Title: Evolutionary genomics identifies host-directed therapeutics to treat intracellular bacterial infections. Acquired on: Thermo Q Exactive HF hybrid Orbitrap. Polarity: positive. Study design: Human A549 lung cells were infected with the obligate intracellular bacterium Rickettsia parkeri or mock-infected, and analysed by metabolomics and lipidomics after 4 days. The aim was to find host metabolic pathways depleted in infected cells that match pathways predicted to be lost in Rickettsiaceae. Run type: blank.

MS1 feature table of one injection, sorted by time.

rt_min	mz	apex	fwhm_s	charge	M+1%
0.39	239.225	9.0e4	1	-	-
0.39	268.012	4.5e5	1	-	-
0.39	365.105	4.4e5	2	-	-
0.39	239.981	3.9e5	1	-	-
0.39	386.253	3.0e5	1	-	-
0.39	221.017	3.0e5	1	-	-
0.39	270.010	2.2e5	1	-	-
0.39	489.183	2.2e5	1	-	-
0.39	440.994	2.0e5	1	-	-
0.39	497.057	1.7e5	1	-	-
0.39	296.044	1.7e5	1	-	-
0.39	433.095	1.5e5	1	-	-
0.39	469.025	1.5e5	1	-	-
0.39	375.321	9.2e4	1	-	-
0.39	312.217	7.1e4	1	-	-
0.39	428.301	7.0e4	1	-	-
0.40	298.186	1.8e5	4	-	-
0.40	341.243	1.8e5	2	-	-
0.40	525.088	1.7e5	1	-	-
0.40	335.010	1.6e5	2	-	-
0.40	475.167	1.6e5	1	-	-
0.40	254.160	1.6e5	1	-	-
0.40	499.054	1.2e5	1	-	-
0.40	385.948	1.2e5	1	-	-
0.40	503.198	8.7e4	1	-	-
0.40	259.942	7.9e4	1	-	-
0.41	562.343	2.0e5	3	2	47
0.41	584.356	1.8e5	3	-	-
0.41	628.382	1.8e5	2	2	53
0.41	540.330	1.7e5	3	-	-
0.41	489.315	1.7e5	3	-	-
0.41	518.317	1.6e5	2	-	-
0.41	332.279	1.6e5	3	-	-
0.41	555.354	1.3e5	4	-	-
0.41	672.408	1.2e5	2	2	68
0.41	650.394	1.2e5	2	2	68
0.41	643.406	1.1e5	3	-	-
0.41	694.421	9.1e4	2	-	-
0.41	709.445	7.5e4	2	-	-
0.41	358.207	4.1e5	3	-	-
0.41	253.128	3.7e5	3	-	-
0.41	297.154	2.7e5	3	-	-
0.41	412.209	1.9e5	3	-	-
0.41	652.412	1.8e5	3	-	-
0.41	413.266	1.8e5	2	-	-
0.41	599.380	1.7e5	3	2	45
0.41	372.184	1.7e5	3	-	-
0.41	511.328	1.7e5	6	-	-
0.41	606.369	1.5e5	2	-	-
0.41	577.367	1.5e5	4	-	-
0.41	445.288	1.5e5	3	-	-
0.41	533.842	1.5e5	2	-	-
0.41	490.285	1.4e5	3	-	-
0.41	374.239	1.4e5	3	-	-
0.41	270.155	1.3e5	3	-	-
0.41	534.311	1.3e5	3	-	-
0.41	401.262	1.2e5	3	-	-
0.41	604.354	1.2e5	3	-	-
0.41	621.393	1.2e5	2	2	87
0.41	347.233	8.7e4	2	-	-
0.42	468.390	4.6e5	3	-	-
0.42	564.359	4.5e5	3	1	25
0.42	570.458	4.4e5	3	1	34
0.42	437.236	4.1e5	2	-	-
0.42	250.178	4.0e5	2	-	-
0.42	394.353	3.8e5	3	1	22
0.42	331.209	3.7e5	2	-	-
0.42	512.416	3.6e5	3	1	37
0.42	496.421	3.4e5	3	1	29
0.42	402.233	3.2e5	3	-	-
0.42	245.100	3.1e5	2	-	-
0.42	368.425	3.0e5	2	-	-
0.42	608.386	2.9e5	3	1	40
0.42	408.368	2.8e5	3	1	23
0.42	230.100	2.7e5	2	-	-
0.42	259.152	2.7e5	2	-	-
0.42	614.484	2.6e5	3	1	42
0.42	380.337	2.5e5	3	-	-
0.42	446.259	2.5e5	3	-	-
0.42	335.125	2.4e5	2	-	-
0.42	243.942	2.3e5	2	-	-
0.42	252.157	2.3e5	2	-	-
0.42	584.473	2.2e5	2	1	32
0.42	296.220	2.2e5	2	-	-
0.42	600.468	2.0e5	3	-	-
0.42	696.438	1.9e5	3	-	-
0.42	658.510	1.7e5	3	-	-
0.42	257.136	1.6e5	3	-	-
0.42	289.125	1.6e5	2	-	-
0.42	628.500	1.6e5	3	-	-
0.42	319.284	1.6e5	3	-	-
0.42	415.253	1.5e5	4	-	-
0.42	301.126	1.5e5	2	-	-
0.42	238.142	1.4e5	3	-	-
0.42	267.132	1.4e5	2	-	-
0.42	336.310	1.4e5	3	-	-
0.42	418.265	1.3e5	3	-	-
0.42	280.152	1.3e5	2	-	-
0.42	244.154	1.3e5	3	-	-
0.42	363.310	1.3e5	2	-	-
0.42	415.211	1.2e5	3	-	-
0.42	252.144	1.1e5	3	-	-
0.42	401.215	1.0e5	2	-	-
0.42	505.225	9.2e4	2	-	-
0.42	648.380	9.0e4	3	-	-
0.42	284.170	8.5e4	3	-	-
0.42	384.223	8.4e4	3	-	-
0.42	500.323	7.3e4	3	-	-
0.43	420.332	4.0e5	3	-	-
0.43	419.189	3.9e5	2	-	-
0.43	431.189	3.7e5	3	-	-
0.43	452.395	3.7e5	3	1	26
0.43	556.442	3.7e5	3	1	26
0.43	311.089	3.4e5	2	-	-
0.43	345.132	3.3e5	2	-	-
0.43	371.168	3.2e5	3	-	-
0.43	540.447	3.2e5	3	-	-
0.43	319.173	2.8e5	2	-	-
0.43	297.131	2.8e5	5	-	-
0.43	384.296	2.7e5	2	-	-
0.43	477.231	2.7e5	6	-	-
0.43	287.127	2.6e5	2	-	-
0.43	309.227	2.6e5	3	-	-
0.43	361.126	2.4e5	2	-	-
0.43	356.291	2.3e5	3	-	-
0.43	317.193	2.0e5	2	-	-
0.43	433.205	1.9e5	2	-	-
0.43	321.131	1.7e5	3	-	-
0.43	358.368	1.7e5	3	-	-
0.43	330.212	1.6e5	3	-	-
0.43	644.495	1.6e5	3	-	-
0.43	545.257	1.6e5	2	-	-
0.43	429.210	1.6e5	3	-	-
0.43	473.199	1.5e5	2	-	-
0.43	393.297	1.5e5	2	-	-
0.43	266.173	1.4e5	2	-	-
0.43	243.101	1.4e5	2	-	-
0.43	364.342	1.3e5	3	-	-
0.43	303.142	1.3e5	2	-	-
0.43	393.190	1.3e5	2	-	-
0.43	702.536	1.3e5	2	-	-
0.43	373.147	1.2e5	2	-	-
0.43	397.147	1.2e5	2	-	-
0.43	431.264	1.2e5	2	-	-
0.43	313.126	1.1e5	2	-	-
0.43	354.250	1.0e5	3	-	-
0.43	224.127	7.5e4	3	-	-
0.44	369.152	3.7e5	6	-	-
0.44	357.131	3.2e5	2	-	-
0.44	489.231	3.0e5	3	-	-
0.44	367.136	2.7e5	4	-	-
0.44	287.108	2.5e5	2	-	-
0.44	325.126	2.5e5	4	-	-
0.44	311.110	1.8e5	2	-	-
0.44	326.198	1.6e5	2	-	-
0.44	272.186	1.5e5	2	-	-
0.44	493.226	1.3e5	2	-	-
0.44	560.328	1.3e5	3	-	-
0.44	284.187	3.6e5	4	-	-
0.44	332.948	3.2e5	3	-	-
0.44	288.922	2.5e5	3	-	-
0.46	270.191	3.2e5	4	-	-
0.46	285.131	2.8e5	5	-	-
0.46	292.175	2.8e5	3	-	-
0.46	278.160	1.7e5	2	-	-
0.46	342.191	1.7e5	2	-	-
0.46	289.162	4.2e5	4	-	-
0.46	350.181	4.0e5	3	-	-
0.46	243.207	3.9e5	3	-	-
0.46	298.222	3.7e5	3	-	-
0.46	228.159	3.5e5	3	-	-
0.46	316.212	3.5e5	6	-	-
0.46	395.168	3.5e5	7	-	-
0.46	414.232	3.4e5	6	-	-
0.46	442.265	3.4e5	4	-	-
0.46	426.234	3.4e5	3	-	-
0.46	312.201	3.3e5	3	-	-
0.46	308.207	3.3e5	4	-	-
0.46	340.196	3.2e5	3	-	-
0.46	327.142	3.2e5	5	-	-
0.46	311.147	3.1e5	4	-	-
0.46	303.178	3.1e5	4	-	-
0.46	237.170	3.0e5	3	-	-
0.46	227.175	3.0e5	3	-	-
0.46	356.228	2.9e5	3	-	-
0.46	402.270	2.9e5	4	-	-
0.46	337.162	2.7e5	6	-	-
0.46	359.168	2.7e5	4	-	-
0.46	336.238	2.6e5	6	-	-
0.46	355.136	2.6e5	4	-	-
0.46	275.982	2.6e5	2	-	-
0.46	399.163	2.6e5	6	-	-
0.46	269.138	2.5e5	3	-	-
0.46	368.191	2.5e5	2	-	-
0.46	351.141	2.5e5	5	-	-
0.46	230.065	2.3e5	3	-	-
0.46	274.164	2.3e5	3	-	-
0.46	444.332	2.3e5	2	-	-
0.46	326.217	2.3e5	2	-	-
0.46	400.254	2.2e5	2	-	-
0.46	328.214	2.1e5	3	-	-
0.46	245.136	2.0e5	3	-	-
0.46	370.243	1.9e5	2	-	-
0.46	428.249	1.8e5	5	-	-
0.46	333.188	1.6e5	2	-	-
0.46	347.204	1.4e5	2	-	-
0.46	342.229	1.4e5	3	-	-
0.47	343.173	4.2e5	5	-	-
0.47	436.327	4.2e5	3	-	-
0.47	302.196	4.0e5	3	-	-
0.47	320.170	3.9e5	3	-	-
0.47	297.191	3.8e5	5	-	-
0.47	416.285	3.4e5	3	-	-
0.47	462.234	3.4e5	6	-	-
0.47	322.186	3.2e5	3	-	-
0.47	268.175	3.2e5	2	-	-
0.47	283.154	3.2e5	4	-	-
0.47	470.260	2.8e5	5	-	-
0.47	315.180	2.8e5	6	-	-
0.47	400.291	2.7e5	3	-	-
0.47	411.163	2.5e5	8	-	-
0.47	492.353	2.5e5	2	-	-
0.47	472.275	2.5e5	3	-	-
0.47	280.175	2.4e5	2	-	-
0.47	323.147	2.4e5	5	-	-
0.47	287.147	2.3e5	3	-	-
0.47	271.152	2.3e5	2	-	-
0.47	301.164	2.2e5	4	-	-
0.47	302.160	2.2e5	3	-	-
0.47	425.178	2.2e5	8	-	-
0.47	288.180	2.0e5	3	-	-
0.47	342.212	1.9e5	5	-	-
0.47	314.197	1.9e5	3	-	-
0.47	386.239	1.8e5	4	-	-
0.47	373.185	1.7e5	4	-	-
0.47	387.163	1.6e5	4	-	-
0.47	315.143	1.5e5	3	-	-
0.47	504.244	1.5e5	2	-	-
0.48	450.234	4.4e5	6	-	-
0.48	468.281	4.4e5	6	-	-
0.48	388.197	4.3e5	4	-	-
0.48	295.211	4.2e5	4	-	-
0.48	380.264	4.1e5	3	-	-
0.48	438.234	3.9e5	5	-	-
0.48	356.264	3.8e5	3	-	-
0.48	362.181	3.6e5	4	-	-
0.48	330.191	3.6e5	4	-	-
0.48	512.306	3.4e5	4	-	-
0.48	482.260	3.4e5	5	-	-
0.48	412.254	3.3e5	4	-	-
0.48	424.218	3.1e5	4	-	-
0.48	418.208	3.1e5	5	-	-
0.48	484.275	2.9e5	3	-	-
0.48	436.219	2.9e5	5	-	-
0.48	358.186	2.8e5	4	-	-
0.48	304.212	2.8e5	4	-	-
0.48	312.238	2.7e5	3	-	-
0.48	299.148	2.6e5	2	-	-
0.48	374.181	2.5e5	4	-	-
0.48	409.184	2.4e5	8	-	-
0.48	348.165	2.3e5	4	-	-
0.48	381.152	2.3e5	4	-	-
0.48	395.247	2.2e5	4	-	-
0.48	322.222	2.2e5	3	-	-
0.48	480.244	2.0e5	3	-	-
0.48	424.237	2.0e5	4	-	-
0.48	526.286	2.0e5	3	-	-
0.48	309.168	2.0e5	9	-	-
0.48	468.244	1.9e5	3	-	-
0.48	241.143	1.9e5	3	-	-
0.48	488.269	1.8e5	3	-	-
0.48	263.149	1.8e5	3	-	-
0.48	430.263	1.7e5	4	-	-
0.48	317.159	1.7e5	5	-	-
0.48	446.294	1.6e5	9	-	-
0.48	360.165	1.5e5	2	-	-
0.49	313.163	4.2e5	5	-	-
0.49	400.233	4.1e5	7	-	-
0.49	372.202	4.0e5	4	-	-
0.49	408.295	4.0e5	6	-	-
0.49	476.250	3.9e5	6	-	-
0.49	424.290	3.5e5	8	-	-
0.49	316.175	3.5e5	4	-	-
0.49	296.243	3.3e5	3	-	-
0.49	345.190	3.1e5	7	-	-
0.49	473.236	3.0e5	7	-	-
0.49	405.231	2.9e5	4	-	-
0.49	500.305	2.9e5	3	-	-
0.49	538.286	2.8e5	3	-	-
0.49	448.218	2.7e5	4	-	-
0.49	310.222	2.6e5	3	-	-
0.49	435.241	2.5e5	6	-	-
0.49	494.260	2.5e5	6	-	-
0.49	267.159	2.3e5	9	-	-
0.49	440.249	2.3e5	4	-	-
0.49	494.332	2.2e5	9	-	-
0.49	456.280	2.2e5	3	-	-
0.49	417.210	2.1e5	9	-	-
0.49	534.364	2.0e5	9	-	-
0.49	281.137	2.0e5	3	-	-
0.49	554.354	1.9e5	6	-	-
0.49	253.143	1.9e5	4	-	-
0.49	443.189	1.8e5	5	-	-
0.49	528.301	1.8e5	4	-	-
0.49	331.174	1.7e5	3	-	-
0.49	492.245	1.7e5	3	-	-
0.49	474.235	1.7e5	8	-	-
0.49	526.322	1.7e5	5	-	-
0.49	516.301	1.4e5	6	-	-
0.49	394.280	4.2e5	8	-	-
0.49	389.236	3.3e5	6	-	-
0.49	368.264	3.3e5	4	-	-
0.49	475.272	2.2e5	7	-	-
0.49	304.192	1.8e5	2	-	-
0.49	550.286	1.7e5	3	-	-
0.50	436.290	4.5e5	9	-	-
0.50	321.227	3.7e5	2	-	-
0.50	330.228	3.7e5	4	-	-
0.50	440.286	3.6e5	3	-	-
0.50	496.276	3.4e5	5	-	-
0.50	230.175	3.2e5	4	-	-
0.50	554.318	2.8e5	5	-	-
0.50	578.317	2.5e5	6	-	-
0.50	556.333	2.3e5	4	-	-
0.50	610.344	2.2e5	3	-	-
0.50	552.301	2.1e5	6	-	-
0.50	540.302	2.0e5	4	-	-
0.50	384.259	2.0e5	4	-	-
0.50	482.333	1.9e5	3	-	-
0.51	307.248	4.6e5	2	-	-
0.51	484.311	4.6e5	3	-	-
0.51	364.213	4.5e5	3	-	-
0.51	534.291	4.5e5	6	-	-
0.51	432.224	4.3e5	5	-	-
0.51	393.231	4.1e5	6	-	-
0.51	325.163	4.1e5	5	-	-
0.51	520.276	3.9e5	6	-	-
0.51	461.236	3.7e5	5	-	-
0.51	363.221	3.5e5	5	-	-
0.51	355.153	3.1e5	2	-	-
0.51	566.317	2.9e5	6	-	-
0.51	510.327	2.6e5	6	-	-
0.51	434.292	2.6e5	6	-	-
0.51	391.215	2.5e5	5	-	-
0.51	532.276	2.4e5	3	-	-
0.51	610.380	2.0e5	3	-	-
0.51	456.260	1.7e5	8	-	-
0.52	471.220	4.6e5	6	-	-
0.52	386.217	4.3e5	5	-	-
0.52	383.168	4.1e5	8	-	-
0.52	457.241	4.0e5	6	-	-
0.52	427.194	3.9e5	7	-	-
0.52	372.238	3.6e5	7	-	-
0.52	444.226	3.6e5	9	-	-
0.52	324.238	3.5e5	2	-	-
0.52	594.349	3.2e5	5	-	-
0.52	351.178	3.1e5	5	-	-
0.52	498.291	3.1e5	6	-	-
0.52	527.246	2.9e5	7	-	-
0.52	396.260	2.7e5	6	-	-
0.52	596.364	2.7e5	6	-	-
0.52	531.278	2.6e5	4	-	-
0.52	568.333	2.3e5	6	-	-
0.52	365.157	2.3e5	6	-	-
0.52	592.333	2.2e5	6	-	-
0.52	455.189	2.2e5	5	-	-
0.52	413.216	2.0e5	6	-	-
0.52	432.241	1.8e5	6	-	-
0.52	367.173	4.6e5	4	-	-
0.52	411.199	4.2e5	7	-	-
0.52	511.251	4.1e5	7	-	-
0.52	515.247	4.0e5	6	-	-
0.52	346.203	3.8e5	2	-	-
0.52	379.173	3.7e5	5	-	-
0.52	466.176	3.7e5	2	-	-
0.52	400.269	3.6e5	8	-	-
0.52	395.205	3.5e5	4	-	-
0.52	578.354	3.3e5	8	-	-
0.52	414.249	3.1e5	9	-	-
0.52	442.280	3.1e5	10	-	-
0.52	325.201	3.0e5	10	-	-
0.52	506.260	2.9e5	6	-	-
0.52	357.190	2.9e5	6	-	-
0.52	546.327	2.9e5	11	-	-
0.52	564.338	2.9e5	8	-	-
0.52	401.216	2.8e5	8	-	-
0.52	475.215	2.6e5	5	-	-
0.52	327.179	2.6e5	8	-	-
0.52	533.257	2.5e5	5	-	-
0.52	516.281	2.5e5	8	-	-
0.52	509.236	2.5e5	6	-	-
0.52	472.255	2.5e5	6	-	-
0.52	393.189	2.4e5	5	-	-
0.52	224.201	2.4e5	13	-	-
0.52	483.220	2.4e5	6	-	-
0.52	451.231	2.4e5	7	-	-
0.52	398.275	2.3e5	3	-	-
0.52	355.173	2.3e5	8	-	-
0.52	587.304	2.3e5	3	-	-
0.52	518.262	2.3e5	7	-	-
